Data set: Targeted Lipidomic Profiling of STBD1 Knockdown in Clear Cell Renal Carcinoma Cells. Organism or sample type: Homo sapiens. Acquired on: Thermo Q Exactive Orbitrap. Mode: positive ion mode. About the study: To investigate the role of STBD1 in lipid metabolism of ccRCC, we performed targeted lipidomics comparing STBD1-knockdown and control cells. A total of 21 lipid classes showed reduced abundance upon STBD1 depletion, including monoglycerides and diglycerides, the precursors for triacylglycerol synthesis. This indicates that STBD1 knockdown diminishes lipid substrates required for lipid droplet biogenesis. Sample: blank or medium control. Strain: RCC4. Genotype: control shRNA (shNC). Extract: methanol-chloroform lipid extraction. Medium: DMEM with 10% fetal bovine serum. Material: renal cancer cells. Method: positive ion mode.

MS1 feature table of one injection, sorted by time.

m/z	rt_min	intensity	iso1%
1456.445	11.76	2.9e4	137
896.588	11.76	1.8e4	-
659.502	11.78	2.5e5	40
838.630	11.78	1.7e5	61
820.664	11.78	1.2e5	48
864.646	11.78	9.1e4	53
906.619	11.78	4.3e4	54
552.572	11.78	3.1e4	-
839.698	11.78	2.1e4	-
892.680	11.81	4.0e4	-
771.639	11.81	3.1e4	-
794.645	11.81	2.4e4	-
601.518	11.81	2.4e4	-
932.634	11.81	2.3e4	-
550.630	11.84	2.0e5	38
701.410	11.84	1.9e4	-
637.662	11.86	8.1e4	46
674.606	11.86	2.8e4	-
974.752	11.89	2.8e5	63
996.733	11.89	2.3e5	60
650.644	11.89	8.4e4	54
704.617	11.89	6.5e4	-
642.580	11.92	3.2e5	46
576.572	11.92	2.5e5	45
948.736	11.92	2.0e5	75
602.588	11.92	1.3e5	-
651.554	11.92	1.2e5	-
748.585	11.92	7.3e4	50
698.256	11.92	6.1e4	72
473.265	11.92	5.3e4	-
633.666	11.92	3.8e4	-
762.638	11.92	3.5e4	-
304.300	11.92	3.5e4	-
776.809	11.92	3.4e4	-
477.380	11.92	2.6e4	-
327.201	11.92	2.4e4	-
731.715	11.92	2.1e4	-
421.353	11.92	1.8e4	-
630.619	11.94	4.5e5	50
648.629	11.94	2.6e5	48
900.651	11.94	1.8e5	56
594.582	11.94	1.7e5	-
970.717	11.94	1.5e5	-
890.623	11.94	1.4e5	43
868.680	11.94	1.2e5	62
894.632	11.94	5.6e4	-
459.249	11.94	4.6e4	-
893.627	11.94	4.6e4	-
388.908	11.94	3.1e4	-
310.236	11.94	3.0e4	-
275.277	11.94	2.6e4	-
343.248	11.94	1.9e4	-
344.316	11.94	1.8e4	-
677.570	11.97	1.5e5	49
466.498	11.97	9.4e4	-
213.112	11.97	3.4e4	-
886.553	11.97	2.2e4	-
721.508	11.97	2.0e4	-
800.618	12.00	3.4e5	45
822.626	12.00	2.3e5	-
604.603	12.00	2.0e5	57
622.614	12.00	1.5e5	41
874.636	12.00	1.1e5	44
864.607	12.00	8.9e4	43
744.591	12.00	6.2e4	44
844.580	12.00	4.8e4	57
732.553	12.00	2.4e4	-
826.669	12.00	2.3e4	-
912.569	12.00	2.2e4	-
890.662	12.00	2.1e4	-
763.642	12.00	1.8e4	-
681.485	12.00	1.8e4	-
659.602	12.00	1.8e4	-
646.614	12.02	3.5e5	50
628.603	12.02	3.2e5	46
669.666	12.02	1.5e5	56
796.583	12.02	1.3e5	40
818.564	12.02	7.1e4	46
684.570	12.02	6.4e4	44
690.652	12.02	2.7e4	-
633.582	12.02	2.5e4	-
352.246	12.02	2.5e4	-
271.154	12.02	1.9e4	-
225.185	12.02	1.8e4	-
824.621	12.05	6.2e4	57
687.657	12.05	5.3e4	-
858.681	12.05	4.7e4	-
905.671	12.05	2.6e4	78
788.653	12.05	2.5e4	-
642.581	12.08	3.7e5	-
837.683	12.08	1.7e5	46
620.599	12.08	1.1e5	48
960.737	12.08	6.8e4	-
982.718	12.08	6.4e4	-
822.598	12.08	4.5e4	-
808.623	12.08	2.7e4	-
779.512	12.11	1.7e5	57
826.633	12.11	4.0e4	46
789.686	12.14	1.6e5	45
675.534	12.14	4.5e4	-
691.508	12.14	2.7e4	-
669.544	12.19	2.0e5	42
605.513	12.19	8.7e4	-
685.518	12.19	5.7e4	-
664.589	12.19	4.1e4	-
827.703	12.19	3.0e4	47
631.529	12.22	9.9e4	47
647.502	12.22	2.8e4	-
701.411	12.22	2.2e4	56
649.699	12.25	4.1e4	-
657.544	12.28	5.0e4	-
894.696	12.28	2.4e4	73
823.670	12.28	1.8e4	-
668.656	12.31	2.6e5	45
596.598	12.31	1.6e5	41
618.580	12.31	1.6e5	35
644.596	12.31	9.9e4	42
801.687	12.31	8.8e4	53
622.614	12.31	8.6e4	42
690.637	12.31	6.7e4	-
1216.747	12.31	3.8e4	-
207.175	12.31	1.8e4	-
1158.786	12.33	3.7e5	67
650.645	12.33	2.8e5	46
677.548	12.33	9.7e4	42
508.546	12.33	9.5e4	-
632.635	12.33	8.6e4	52
1118.794	12.33	8.4e4	54
593.599	12.33	6.0e4	-
902.668	12.33	5.1e4	60
693.523	12.33	2.7e4	-
935.706	12.33	2.7e4	-
893.643	12.33	2.6e4	-
824.639	12.36	8.6e4	-
800.654	12.36	6.2e4	-
856.680	12.36	3.7e4	39
615.581	12.36	3.1e4	-
830.666	12.36	2.6e4	46
624.629	12.39	2.1e5	42
688.622	12.39	1.1e5	-
873.268	12.42	2.4e5	84
648.629	12.42	9.8e4	54
831.244	12.42	8.3e4	-
670.612	12.42	6.4e4	50
718.632	12.42	5.3e4	-
635.681	12.42	4.2e4	-
498.901	12.42	3.0e4	-
346.881	12.42	2.6e4	-
777.812	12.42	2.5e4	-
443.335	12.42	2.3e4	-
399.309	12.42	2.2e4	-
261.221	12.42	2.1e4	-
624.848	12.42	2.0e4	-
298.274	12.42	1.9e4	-
233.154	12.42	1.8e4	-
656.596	12.44	3.0e5	44
846.679	12.44	2.2e5	61
616.603	12.44	1.3e5	34
634.614	12.44	1.3e5	37
806.687	12.44	4.2e4	-
218.920	12.44	3.6e4	-
814.690	12.44	2.4e4	-
901.668	12.44	2.4e4	-
512.505	12.44	1.9e4	-
779.511	12.47	1.3e5	53
824.699	12.47	7.2e4	-
695.561	12.47	5.8e4	-
630.581	12.49	7.0e4	54
651.534	12.49	4.8e4	-
590.588	12.49	3.0e4	-
798.683	12.52	2.4e5	53
780.672	12.52	1.3e5	48
830.710	12.52	8.9e4	60
669.544	12.52	5.9e4	-
1000.768	12.52	5.8e4	-
1022.750	12.52	4.6e4	-
636.627	12.52	2.0e4	-
679.586	12.55	3.7e5	43
852.691	12.55	1.5e5	49
780.589	12.55	6.7e4	51
422.304	12.55	2.5e4	-
732.590	12.55	1.9e4	-
758.607	12.58	2.4e5	45
802.669	12.58	1.4e5	-
721.571	12.58	6.5e4	52
802.571	12.58	4.9e4	46
737.548	12.58	3.0e4	-
682.613	12.58	2.6e4	-
824.650	12.58	2.5e4	70
956.741	12.61	2.7e5	62
632.635	12.61	2.1e5	46
1064.721	12.61	1.4e5	68
508.546	12.61	1.2e5	44
1054.692	12.61	1.0e5	67
650.646	12.61	9.5e4	53
798.636	12.61	1.9e4	-
663.713	12.64	8.2e4	49
656.596	12.64	7.1e4	-
705.602	12.64	3.6e4	-
603.533	12.66	2.9e5	40
1174.056	12.66	1.1e5	-
803.672	12.66	9.3e4	25
641.594	12.66	4.1e4	-
537.523	12.66	2.1e4	-
291.195	12.66	2.1e4	-
720.734	12.69	1.2e5	-
776.653	12.69	1.1e5	43
1138.820	12.69	9.3e4	63
1160.802	12.69	8.8e4	80
646.611	12.69	8.1e4	55
749.486	12.69	6.5e4	-
755.502	12.69	5.7e4	-
619.476	12.69	5.5e4	-
653.548	12.69	4.4e4	-
682.502	12.69	3.8e4	-
488.873	12.69	3.6e4	-
410.857	12.69	2.8e4	-
689.644	12.69	2.6e4	-
342.869	12.69	2.0e4	-
354.895	12.69	1.9e4	-
687.515	12.72	4.1e5	44
288.922	12.72	2.5e5	-
579.536	12.72	2.3e5	28
677.486	12.72	1.3e5	53
614.572	12.72	1.1e5	38
679.562	12.72	9.6e4	-
647.517	12.72	9.6e4	57
430.914	12.72	7.6e4	-
704.505	12.72	7.2e4	-
750.407	12.72	6.7e4	48
220.935	12.72	6.1e4	-
782.602	12.72	5.2e4	41
356.909	12.72	5.1e4	-
1200.071	12.72	5.0e4	102
680.482	12.72	4.9e4	-
745.474	12.72	4.3e4	-
762.464	12.72	4.1e4	-
828.685	12.72	3.8e4	51
817.473	12.72	3.7e4	-
412.853	12.72	3.6e4	-
488.301	12.72	3.4e4	-
804.585	12.72	3.0e4	-
294.939	12.72	2.9e4	-
566.889	12.72	2.3e4	-
758.571	12.72	2.2e4	-
307.190	12.72	2.1e4	-
502.374	12.72	2.0e4	-
429.405	12.72	2.0e4	-
258.098	12.72	2.0e4	-
356.279	12.72	2.0e4	-
272.944	12.72	1.9e4	-
211.133	12.72	1.8e4	-
731.714	12.72	1.8e4	-
874.654	12.74	1.8e5	62
760.622	12.74	1.7e5	40
1242.082	12.74	1.3e5	77
892.411	12.74	1.0e5	39
362.926	12.74	8.1e4	-
420.885	12.74	7.0e4	-
933.437	12.74	6.2e4	-
784.621	12.74	5.6e4	65
629.548	12.74	5.5e4	-
841.716	12.74	5.2e4	41
918.618	12.74	4.5e4	45
708.514	12.74	4.0e4	60
243.942	12.74	3.7e4	-
414.868	12.74	3.4e4	-
722.529	12.74	3.2e4	-
556.861	12.74	3.0e4	-
314.277	12.74	2.9e4	-
342.309	12.74	2.9e4	-
492.885	12.74	2.8e4	-
562.403	12.74	2.5e4	-
482.856	12.74	2.2e4	-
355.248	12.74	2.1e4	-
312.253	12.74	2.1e4	-
687.444	12.74	2.1e4	-
257.175	12.74	2.0e4	-
422.882	12.74	1.9e4	-
474.269	12.74	1.8e4	-
721.596	12.77	1.2e5	53
640.588	12.77	6.0e4	-
897.640	12.77	4.3e4	-
701.411	12.77	2.7e4	-
666.604	12.77	2.6e4	-
727.368	12.77	2.2e4	-
255.159	12.77	2.0e4	-
671.559	12.80	2.9e5	44
661.517	12.80	2.5e5	42
892.678	12.80	4.6e4	70
818.664	12.80	4.3e4	-
713.531	12.80	4.3e4	-
973.659	12.80	2.5e4	-
725.370	12.80	2.4e4	-
838.687	12.82	1.3e5	30
848.693	12.82	6.8e4	63
658.612	12.82	6.4e4	-
636.630	12.82	5.7e4	-
905.671	12.82	5.5e4	62
826.715	12.82	2.8e4	-
870.696	12.85	2.8e5	57
772.275	12.85	5.9e4	69
920.709	12.85	2.7e4	-
655.688	12.88	3.8e4	-
217.105	12.88	2.4e4	-
822.678	12.91	2.0e5	59
800.698	12.91	8.6e4	56
866.662	12.91	3.7e4	-
717.647	12.91	3.3e4	-
844.680	12.93	2.0e5	54
732.648	12.93	7.3e4	-
702.638	12.93	2.1e4	-
399.309	12.93	2.0e4	-
786.637	12.93	1.8e4	-
686.585	12.96	4.4e5	43
1318.235	12.96	2.9e5	87
976.767	12.96	2.8e5	68
998.749	12.96	2.5e5	65
838.717	12.96	1.6e5	62
692.667	12.96	1.5e5	53
749.750	12.96	1.4e5	56
652.660	12.96	1.1e5	29
735.734	12.96	1.1e5	53
820.703	12.96	1.0e5	-
654.616	12.96	7.8e4	-
773.655	12.96	4.1e4	-
706.683	12.99	1.1e5	53
679.585	12.99	6.4e4	-
705.601	12.99	4.5e4	44
872.612	12.99	4.5e4	71
876.667	12.99	2.8e4	-
828.648	13.01	2.4e5	66
660.569	13.01	1.1e5	50
628.600	13.01	4.7e4	-
341.232	13.01	4.6e4	-
298.246	13.01	4.2e4	-
396.409	13.01	3.6e4	-
522.562	13.01	3.3e4	-
363.310	13.01	3.0e4	-
894.693	13.01	2.4e4	-
279.093	13.01	2.4e4	-
237.148	13.01	2.1e4	-
280.264	13.01	2.0e4	-
902.667	13.04	3.2e5	54
892.638	13.04	2.1e5	57
666.651	13.04	1.5e5	-
680.667	13.04	1.3e5	-
913.818	13.04	1.1e5	-
723.734	13.04	8.8e4	-
896.711	13.04	8.5e4	65
896.649	13.04	8.1e4	-
223.169	13.04	6.4e4	-
709.719	13.04	6.4e4	-
745.766	13.04	6.3e4	48
281.247	13.04	6.0e4	-
1038.643	13.04	5.7e4	88
679.719	13.04	5.5e4	57
459.249	13.04	5.3e4	-
919.658	13.04	4.8e4	-
264.268	13.04	4.1e4	-
954.634	13.04	4.0e4	-
233.190	13.04	3.7e4	-
1028.614	13.04	3.7e4	-
686.555	13.04	3.0e4	-
206.118	13.04	3.0e4	-
863.877	13.04	2.8e4	-
285.169	13.04	2.7e4	-
211.133	13.04	2.7e4	-
442.401	13.04	2.7e4	-
222.149	13.04	2.6e4	-
918.630	13.04	2.5e4	-
225.148	13.04	2.1e4	-
234.185	13.04	1.9e4	-
471.453	13.04	1.8e4	-
383.279	13.04	1.8e4	-
802.633	13.07	4.3e5	54
473.265	13.07	8.1e4	26
502.316	13.07	6.4e4	-
474.285	13.07	4.5e4	-
215.128	13.07	4.3e4	-
674.645	13.07	3.7e4	-
264.196	13.07	3.7e4	-
576.418	13.07	3.0e4	-
534.562	13.07	2.9e4	-
221.153	13.07	2.8e4	-
201.149	13.07	2.3e4	-
268.227	13.07	2.3e4	-
432.281	13.07	2.0e4	-
719.741	13.07	1.9e4	-
824.614	13.09	1.1e5	55
696.627	13.09	9.8e4	-
846.596	13.09	6.0e4	62
706.632	13.09	2.9e4	-
807.542	13.17	1.2e5	50
686.585	13.17	8.7e4	-
292.227	13.17	2.3e4	-
409.931	13.17	2.3e4	-
585.477	13.17	1.8e4	-
271.154	13.17	1.8e4	-
907.167	13.20	7.6e4	-
